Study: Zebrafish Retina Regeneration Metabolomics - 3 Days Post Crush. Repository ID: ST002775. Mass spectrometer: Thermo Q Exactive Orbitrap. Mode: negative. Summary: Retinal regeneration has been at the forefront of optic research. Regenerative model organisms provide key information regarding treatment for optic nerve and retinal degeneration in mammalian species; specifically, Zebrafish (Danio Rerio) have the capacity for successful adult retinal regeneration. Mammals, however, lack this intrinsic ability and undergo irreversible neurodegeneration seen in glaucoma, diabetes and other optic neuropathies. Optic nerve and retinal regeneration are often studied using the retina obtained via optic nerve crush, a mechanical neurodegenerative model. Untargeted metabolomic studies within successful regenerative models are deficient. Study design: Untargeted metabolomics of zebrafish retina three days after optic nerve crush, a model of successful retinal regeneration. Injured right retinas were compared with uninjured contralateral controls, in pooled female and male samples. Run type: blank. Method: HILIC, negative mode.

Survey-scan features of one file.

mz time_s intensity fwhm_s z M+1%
158.938 776 5.3e7 58 - -
183.934 776 1.0e6 59 - -
116.928 777 5.8e7 12 - -
138.019 777 3.1e5 28 1 10
159.939 781 5.8e6 13 - -
119.034 781 3.4e6 19 - -
136.891 786 5.3e5 5 - -
130.956 786 4.3e5 36 - -
132.922 786 3.2e5 4 - -
116.928 788 5.5e7 4 - -
117.928 789 6.3e6 14 - -
116.928 790 5.7e7 6 1 0
155.001 790 7.1e6 16 - -
82.029 790 3.1e5 154 - -
136.891 792 5.6e5 13 - -
116.928 793 5.4e7 5 1 0
116.928 801 5.4e7 9 1 0
117.928 801 6.1e6 5 - -
99.925 801 7.1e5 9 - -
78.918 801 2.8e5 103 - -
130.956 807 5.9e5 22 - -
133.013 809 7.7e6 38 - -
117.928 809 6.4e6 5 - -
159.939 809 5.9e6 17 - -
136.891 809 7.2e5 17 - -
138.019 809 3.3e5 95 - -
116.928 810 5.7e7 14 1 0
155.001 810 7.0e6 7 - -
141.016 810 5.2e6 13 - -
99.925 810 7.4e5 9 - -
158.942 810 2.7e5 31 - -
134.894 817 1.5e6 4 - -
155.001 818 6.9e6 8 - -
99.925 818 6.7e5 5 - -
143.107 819 1.7e6 32 - -
132.923 819 4.4e5 36 - -
136.891 820 6.4e5 10 - -
116.928 822 5.6e7 15 - -
133.013 822 7.5e6 12 - -
155.001 822 6.9e6 6 - -
